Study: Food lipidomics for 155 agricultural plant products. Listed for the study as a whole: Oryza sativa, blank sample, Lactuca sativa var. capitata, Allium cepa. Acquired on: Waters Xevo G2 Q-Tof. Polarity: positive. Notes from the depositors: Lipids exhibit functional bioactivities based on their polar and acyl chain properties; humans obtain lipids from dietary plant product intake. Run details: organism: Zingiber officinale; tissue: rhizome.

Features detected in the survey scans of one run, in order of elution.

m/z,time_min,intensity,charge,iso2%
1446.983,6.51,5.1e2,-,-
1092.848,6.51,4.2e2,-,-
1462.982,6.52,1.3e3,-,-
1173.896,6.52,1.3e3,-,-
1131.877,6.52,9.8e2,-,-
1099.838,6.52,4.1e2,-,-
712.484,6.52,3.9e2,-,-
1036.765,6.52,3.3e2,-,-
1173.840,6.53,1.5e3,-,-
147.934,6.53,6.3e2,-,-
858.660,6.53,5.8e2,-,-
1298.963,6.53,4.4e2,-,-
897.708,6.53,3.9e2,-,-
1174.867,6.54,9.5e2,-,-
772.271,6.54,7.3e2,-,-
887.751,6.54,6.6e2,-,-
871.592,6.54,5.5e2,-,-
906.789,6.54,5.2e2,-,-
653.660,6.54,5.0e2,-,-
955.776,6.54,4.9e2,-,-
1012.802,6.54,4.6e2,-,-
896.705,6.54,4.3e2,-,-
1160.862,6.54,4.1e2,-,-
1120.862,6.54,1.9e3,1,-
1082.795,6.54,8.8e2,-,-
1078.815,6.54,8.2e2,-,-
190.955,6.54,7.3e2,-,-
1064.796,6.54,6.5e2,1,-
1132.850,6.54,5.1e2,-,-
760.587,6.54,4.4e2,-,-
1191.906,6.54,3.7e2,-,-
1203.840,6.54,3.4e2,-,-
872.711,6.55,1.7e3,-,-
1119.852,6.55,1.6e3,-,-
1189.875,6.55,1.1e3,-,-
1122.818,6.55,1.0e3,1,-
783.570,6.55,7.6e2,-,-
1205.863,6.55,6.7e2,-,-
1134.817,6.55,6.6e2,-,-
773.273,6.55,6.5e2,-,-
1363.973,6.55,6.4e2,1,-
786.603,6.55,5.7e2,-,-
151.121,6.55,4.9e2,-,-
1000.722,6.55,4.5e2,-,-
1205.922,6.55,3.9e2,-,-
1177.831,6.55,3.9e2,-,-
905.768,6.55,3.5e2,-,-
808.670,6.55,1.2e3,-,-
149.024,6.55,7.4e2,-,-
858.724,6.55,6.7e2,-,-
1122.881,6.55,6.2e2,-,-
414.300,6.55,5.8e2,-,-
1108.804,6.55,4.6e2,-,-
139.124,6.55,4.0e2,-,-
1282.951,6.55,3.5e2,-,-
1173.872,6.56,1.6e3,-,-
1140.834,6.56,5.5e2,-,-
1300.941,6.56,4.8e2,-,-
674.496,6.56,3.3e2,-,-
1040.838,6.56,3.2e2,-,-
1157.851,6.56,1.7e3,1,-
1169.864,6.56,1.1e3,-,-
1125.846,6.56,7.6e2,-,-
1203.875,6.56,7.4e2,-,-
1141.831,6.56,7.4e2,-,-
1081.794,6.56,6.9e2,-,-
147.932,6.56,6.1e2,-,-
577.521,6.56,4.0e2,-,-
338.337,6.56,3.3e2,-,-
1052.840,6.57,1.6e3,-,-
1053.830,6.57,8.7e2,-,-
1078.833,6.57,7.0e2,-,-
301.215,6.57,5.4e2,-,-
1365.994,6.57,5.0e2,-,-
1134.834,6.57,4.8e2,-,-
1369.979,6.57,3.5e2,-,-
886.735,6.57,1.4e3,-,-
694.631,6.57,9.5e2,-,-
809.665,6.57,7.1e2,-,-
718.541,6.57,4.8e2,-,-
688.484,6.57,3.9e2,-,-
1111.805,6.57,3.9e2,-,-
1142.816,6.57,3.7e2,-,-
1300.958,6.57,3.7e2,-,-
599.508,6.57,3.5e2,-,-
1054.850,6.57,3.2e2,-,-
1210.900,6.58,9.7e2,-,-
1126.879,6.58,8.0e2,-,-
715.512,6.58,5.9e2,-,-
1357.974,6.58,5.1e2,-,-
111.091,6.58,4.2e2,-,-
1367.970,6.58,3.3e2,-,-
1203.892,6.59,1.4e3,1,-
413.378,6.59,1.1e3,-,-
1210.923,6.59,9.6e2,-,-
829.798,6.59,6.6e2,-,-
1015.752,6.59,5.1e2,-,-
183.144,6.59,4.8e2,-,-
1135.824,6.59,4.8e2,-,-
712.500,6.59,4.6e2,-,-
